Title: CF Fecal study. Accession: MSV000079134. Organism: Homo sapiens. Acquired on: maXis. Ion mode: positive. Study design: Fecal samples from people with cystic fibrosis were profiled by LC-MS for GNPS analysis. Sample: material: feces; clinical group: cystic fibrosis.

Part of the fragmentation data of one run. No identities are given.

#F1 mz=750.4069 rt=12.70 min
# Mass;Rel. Int.
187.075;0.08
233.080;0.07
694.342;0.06
695.341;0.06
709.381;1.00
710.382;0.50
711.381;0.61
712.383;0.13
747.508;0.06
748.505;0.11

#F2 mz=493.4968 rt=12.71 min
# Mass;Rel. Int.
125.096;0.61
135.116;0.65
139.110;0.38
181.161;0.40
208.207;0.33
209.187;0.30
242.287;0.46
247.244;0.60
283.263;1.00
493.497;0.53

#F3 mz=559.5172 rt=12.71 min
# Mass;Rel. Int.
559.381;0.12
559.456;0.06
559.516;1.00

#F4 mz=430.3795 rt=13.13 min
# Mass;Rel. Int.
121.063;0.09
136.090;0.13
149.098;0.10
163.109;0.15
164.083;0.30
165.092;0.99
166.095;0.14
191.107;0.09
205.122;0.09
430.380;1.00

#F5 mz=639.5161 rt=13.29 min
# Mass;Rel. Int.
200.064;0.17
266.284;0.08
355.264;0.06
356.267;0.08
357.282;0.26
358.287;0.14
419.238;0.10
603.541;0.11
637.489;0.23
639.518;1.00

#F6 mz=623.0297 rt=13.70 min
# Mass;Rel. Int.
245.939;0.27
331.948;0.29
393.968;0.29
413.981;0.28
415.970;0.27
475.993;0.23
477.990;0.27
540.009;0.74
541.012;0.26
623.031;1.00

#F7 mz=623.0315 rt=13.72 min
# Mass;Rel. Int.
351.962;0.28
393.969;0.47
413.975;0.53
455.987;0.36
475.992;0.37
476.987;0.24
477.991;0.55
540.005;0.45
558.012;0.28
623.026;1.00

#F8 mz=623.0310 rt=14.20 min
# Mass;Rel. Int.
351.962;0.24
393.969;0.46
413.978;0.39
415.970;0.20
455.983;0.23
475.992;0.32
477.989;0.44
540.006;1.00
558.015;0.40
623.029;0.76

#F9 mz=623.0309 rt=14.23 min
# Mass;Rel. Int.
331.952;0.36
393.971;0.57
413.976;0.39
455.988;0.50
475.994;0.72
477.989;0.56
540.006;1.00
541.004;0.26
558.018;0.39
623.032;0.93

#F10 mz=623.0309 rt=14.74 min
# Mass;Rel. Int.
289.943;0.25
331.953;0.27
393.969;0.36
413.977;0.34
455.987;0.22
475.996;0.26
477.987;0.36
540.005;1.00
558.016;0.37
623.029;0.91

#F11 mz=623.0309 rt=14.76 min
# Mass;Rel. Int.
391.975;0.22
393.969;0.46
413.980;0.21
415.972;0.20
455.987;0.38
475.993;0.36
477.991;0.50
540.006;0.89
558.013;0.29
623.032;1.00
